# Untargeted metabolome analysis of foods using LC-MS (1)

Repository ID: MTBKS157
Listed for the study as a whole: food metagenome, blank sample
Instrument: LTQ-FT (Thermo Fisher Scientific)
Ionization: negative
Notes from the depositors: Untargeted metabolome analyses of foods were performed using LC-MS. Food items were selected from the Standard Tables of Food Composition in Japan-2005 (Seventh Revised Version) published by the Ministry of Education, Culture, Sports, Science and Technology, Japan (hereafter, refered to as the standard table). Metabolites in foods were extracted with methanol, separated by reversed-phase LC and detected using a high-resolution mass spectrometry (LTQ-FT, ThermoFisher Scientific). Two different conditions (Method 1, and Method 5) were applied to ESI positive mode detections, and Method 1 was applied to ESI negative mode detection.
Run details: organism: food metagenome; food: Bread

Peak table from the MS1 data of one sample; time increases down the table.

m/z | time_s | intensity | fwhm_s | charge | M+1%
758.865 | 657 | 1.3e5 | 34 | - | -
936.822 | 657 | 6.2e4 | 30 | - | -
766.852 | 657 | 6.1e4 | 31 | - | -
1098.804 | 657 | 5.8e4 | 34 | 1 | 21
997.324 | 657 | 4.7e4 | 32 | 2 | 118
928.835 | 658 | 4.0e5 | 36 | - | -
1064.810 | 658 | 1.5e5 | 32 | 1 | 22
672.858 | 658 | 1.3e5 | 35 | 1 | 14
1004.809 | 658 | 6.9e4 | 31 | 1 | 20
690.561 | 658 | 6.0e4 | 9 | - | -
613.834 | 658 | 5.5e4 | 11 | - | -
1080.784 | 658 | 4.9e4 | 28 | 1 | 30
656.884 | 660 | 1.1e6 | 38 | 1 | 9
724.871 | 660 | 1.0e6 | 36 | 1 | 10
792.858 | 660 | 9.1e5 | 36 | 1 | 11
520.910 | 660 | 6.5e5 | 40 | - | -
860.847 | 660 | 5.3e5 | 38 | - | -
452.923 | 660 | 4.5e5 | 40 | 1 | 7
996.822 | 660 | 3.2e5 | 34 | 1 | 17
316.948 | 660 | 2.8e5 | 41 | 1 | 6
740.845 | 660 | 1.6e5 | 35 | 1 | 15
876.821 | 660 | 1.3e5 | 33 | 1 | 16
622.891 | 660 | 1.3e5 | 34 | - | -
894.841 | 660 | 1.0e5 | 32 | 1 | 15
944.808 | 660 | 8.8e4 | 33 | - | -
536.884 | 660 | 8.4e4 | 35 | - | -
1012.796 | 660 | 7.2e4 | 31 | - | -
834.840 | 660 | 6.6e4 | 30 | 1 | 20
1200.785 | 660 | 6.6e4 | 30 | - | -
868.834 | 660 | 6.2e4 | 28 | - | -
732.858 | 660 | 6.1e4 | 31 | - | -
1038.802 | 660 | 5.5e4 | 30 | - | -
698.865 | 660 | 4.9e4 | 31 | - | -
1336.761 | 660 | 4.9e4 | 30 | - | -
588.897 | 662 | 1.1e6 | 40 | 1 | 9
384.935 | 662 | 3.4e5 | 14 | 1 | 7
604.871 | 662 | 1.5e5 | 35 | 1 | 11
808.833 | 662 | 1.4e5 | 37 | 1 | 17
826.852 | 662 | 1.4e5 | 32 | - | -
248.960 | 662 | 1.3e5 | 41 | - | -
800.846 | 662 | 6.0e4 | 33 | - | -
1333.355 | 662 | 5.7e4 | 15 | 1 | 55
902.828 | 662 | 5.3e4 | 30 | - | -
1072.797 | 662 | 4.9e4 | 24 | 1 | 36
1265.368 | 664 | 8.3e4 | 15 | 1 | 50
1197.379 | 666 | 1.7e5 | 14 | 1 | 48
956.783 | 666 | 1.3e5 | 9 | - | -
730.837 | 666 | 1.2e5 | 9 | - | -
888.795 | 666 | 1.2e5 | 9 | - | -
820.807 | 666 | 1.1e5 | 9 | - | -
526.876 | 666 | 8.6e4 | 9 | - | -
1024.769 | 666 | 8.4e4 | 9 | - | -
616.845 | 666 | 8.2e4 | 7 | - | -
690.589 | 666 | 6.5e4 | 15 | - | -
1171.302 | 666 | 6.5e4 | 13 | 1 | 33
613.859 | 666 | 5.9e4 | 13 | - | -
1035.325 | 669 | 3.2e5 | 18 | 1 | 39
594.863 | 669 | 1.5e5 | 9 | - | -
1103.313 | 669 | 9.6e4 | 13 | 1 | 40
752.820 | 669 | 8.2e4 | 15 | - | -
1009.248 | 669 | 7.1e4 | 9 | 1 | 37
989.321 | 669 | 7.1e4 | 15 | 1 | 42
1077.235 | 669 | 4.6e4 | 11 | - | -
646.856 | 671 | 1.9e5 | 9 | - | -
578.869 | 671 | 1.7e5 | 7 | - | -
782.831 | 671 | 1.3e5 | 11 | - | -
941.260 | 671 | 9.0e4 | 11 | 1 | 35
510.881 | 673 | 1.1e5 | 9 | - | -
779.206 | 673 | 9.4e4 | 13 | 1 | 30
500.852 | 673 | 6.9e4 | 8 | - | -
374.906 | 673 | 6.8e4 | 9 | - | -
442.894 | 673 | 6.7e4 | 9 | - | -
863.244 | 675 | 1.7e5 | 12 | 1 | 41
1025.296 | 675 | 1.2e5 | 8 | 1 | 45
296.890 | 675 | 6.0e4 | 8 | - | -
548.782 | 675 | 4.9e4 | 8 | - | -
711.219 | 677 | 6.0e5 | 12 | 1 | 26
873.272 | 677 | 3.9e5 | 15 | 1 | 27
827.266 | 677 | 1.3e5 | 15 | 1 | 25
769.178 | 677 | 6.5e4 | 14 | 1 | 28
540.751 | 677 | 5.0e4 | 6 | - | -
482.792 | 677 | 4.8e4 | 8 | - | -
665.214 | 679 | 1.3e5 | 12 | 1 | 27
690.567 | 679 | 8.6e4 | 10 | - | -
789.214 | 679 | 6.0e4 | 12 | - | -
588.681 | 679 | 5.4e4 | 8 | - | -
598.709 | 679 | 5.4e4 | 8 | - | -
552.458 | 679 | 5.3e4 | 43 | - | -
590.678 | 679 | 4.7e4 | 10 | - | -
580.649 | 681 | 6.2e4 | 10 | - | -
570.620 | 681 | 5.9e4 | 9 | - | -
613.824 | 681 | 5.5e4 | 15 | - | -
690.547 | 681 | 5.0e4 | 14 | - | -
578.652 | 681 | 5.0e4 | 8 | - | -
549.167 | 683 | 2.2e5 | 7 | 1 | 19
268.801 | 683 | 6.4e4 | 12 | - | -
796.420 | 683 | 5.4e4 | 9 | - | -
794.423 | 683 | 5.3e4 | 9 | - | -
278.830 | 683 | 5.0e4 | 11 | - | -
568.623 | 683 | 4.7e4 | 8 | - | -
452.706 | 683 | 4.6e4 | 9 | - | -
792.425 | 683 | 4.6e4 | 7 | - | -
560.591 | 685 | 9.2e4 | 10 | - | -
562.588 | 685 | 8.4e4 | 12 | - | -
812.393 | 685 | 7.5e4 | 9 | - | -
810.396 | 685 | 7.3e4 | 9 | - | -
808.400 | 685 | 5.9e4 | 9 | - | -
502.632 | 685 | 5.7e4 | 10 | - | -
814.390 | 685 | 4.8e4 | 7 | - | -
444.674 | 685 | 4.8e4 | 9 | - | -
576.565 | 686 | 9.9e4 | 8 | - | -
578.562 | 686 | 9.4e4 | 7 | - | -
574.568 | 686 | 6.7e4 | 8 | - | -
558.594 | 686 | 5.6e4 | 10 | - | -
826.371 | 686 | 5.2e4 | 7 | - | -
564.585 | 686 | 4.6e4 | 9 | - | -
830.928 | 688 | 1.2e5 | 7 | - | -
788.944 | 688 | 1.0e5 | 7 | - | -
726.834 | 688 | 1.0e5 | 7 | - | -
690.577 | 688 | 8.9e4 | 10 | - | -
728.831 | 688 | 8.7e4 | 7 | - | -
832.926 | 688 | 7.8e4 | 7 | - | -
786.790 | 688 | 7.6e4 | 7 | - | -
668.875 | 688 | 7.4e4 | 7 | - | -
784.794 | 688 | 7.2e4 | 5 | - | -
890.885 | 688 | 7.0e4 | 7 | - | -
888.888 | 688 | 6.7e4 | 7 | - | -
670.873 | 688 | 6.3e4 | 7 | - | -
935.024 | 688 | 6.0e4 | 7 | - | -
744.805 | 688 | 5.8e4 | 7 | - | -
800.767 | 688 | 5.5e4 | 5 | - | -
788.787 | 688 | 5.0e4 | 5 | - | -
937.021 | 688 | 4.8e4 | 8 | - | -
715.011 | 690 | 2.6e5 | 9 | - | -
552.959 | 690 | 2.3e5 | 9 | - | -
772.970 | 690 | 2.0e5 | 9 | 1 | 20
713.014 | 690 | 1.8e5 | 9 | 1 | 14
610.917 | 690 | 1.4e5 | 9 | - | -
817.109 | 690 | 1.3e5 | 9 | - | -
717.008 | 690 | 1.3e5 | 9 | - | -
770.973 | 690 | 1.2e5 | 9 | - | -
730.985 | 690 | 1.2e5 | 7 | - | -
819.106 | 690 | 1.1e5 | 11 | 1 | 27
608.920 | 690 | 1.0e5 | 9 | - | -
728.988 | 690 | 8.5e4 | 7 | - | -
568.933 | 690 | 8.4e4 | 7 | - | -
1010.993 | 690 | 8.2e4 | 7 | - | -
877.064 | 690 | 7.9e4 | 7 | - | -
659.050 | 690 | 7.6e4 | 9 | - | -
612.914 | 690 | 6.5e4 | 9 | - | -
732.982 | 690 | 6.2e4 | 7 | - | -
875.068 | 690 | 6.1e4 | 10 | - | -
626.891 | 690 | 5.6e4 | 7 | - | -
566.936 | 690 | 5.5e4 | 7 | - | -
624.894 | 690 | 5.1e4 | 7 | - | -
1012.991 | 690 | 5.0e4 | 7 | - | -
1131.064 | 690 | 4.8e4 | 8 | - | -
597.097 | 691 | 2.0e6 | 10 | 1 | 14
701.191 | 691 | 1.3e6 | 15 | 1 | 21
759.151 | 691 | 4.3e5 | 9 | 1 | 28
997.174 | 691 | 3.3e5 | 10 | 1 | 36
655.056 | 691 | 3.0e5 | 9 | 1 | 21
495.000 | 691 | 2.3e5 | 8 | - | -
493.003 | 691 | 2.0e5 | 11 | - | -
1057.131 | 691 | 1.7e5 | 8 | - | -
613.071 | 691 | 1.5e5 | 11 | 1 | 17
550.962 | 691 | 1.5e5 | 9 | - | -
895.076 | 691 | 1.4e5 | 8 | - | -
1055.134 | 691 | 1.4e5 | 8 | - | -
601.092 | 691 | 1.3e5 | 11 | - | -
893.079 | 691 | 1.2e5 | 8 | - | -
554.956 | 691 | 1.1e5 | 9 | - | -
951.037 | 691 | 9.6e4 | 8 | - | -
955.032 | 691 | 8.2e4 | 7 | - | -
897.074 | 691 | 8.1e4 | 8 | - | -
561.200 | 691 | 7.5e4 | 81 | - | -
496.998 | 691 | 6.9e4 | 12 | - | -
607.126 | 691 | 6.9e4 | 19 | - | -
671.030 | 691 | 6.6e4 | 7 | - | -
1013.148 | 691 | 6.6e4 | 8 | - | -
383.120 | 691 | 6.4e4 | 14 | - | -
673.027 | 691 | 6.3e4 | 9 | - | -
613.871 | 691 | 6.2e4 | 21 | - | -
539.124 | 691 | 6.1e4 | 18 | - | -
510.974 | 691 | 5.1e4 | 10 | - | -
841.136 | 691 | 5.1e4 | 64 | - | -
508.977 | 691 | 4.9e4 | 8 | - | -
539.138 | 693 | 6.5e6 | 16 | 1 | 17
939.215 | 693 | 1.2e6 | 10 | 1 | 30
835.120 | 693 | 3.7e5 | 8 | 1 | 23
1101.269 | 693 | 3.1e5 | 10 | 1 | 44
843.105 | 693 | 1.0e5 | 81 | - | -
955.190 | 693 | 1.0e5 | 9 | - | -
839.114 | 693 | 9.6e4 | 8 | - | -
853.092 | 693 | 8.9e4 | 8 | - | -
614.743 | 693 | 8.8e4 | 83 | - | -
1159.228 | 693 | 8.4e4 | 10 | - | -
1161.226 | 693 | 8.4e4 | 10 | - | -
517.721 | 693 | 8.3e4 | 78 | - | -
451.019 | 693 | 8.0e4 | 15 | - | -
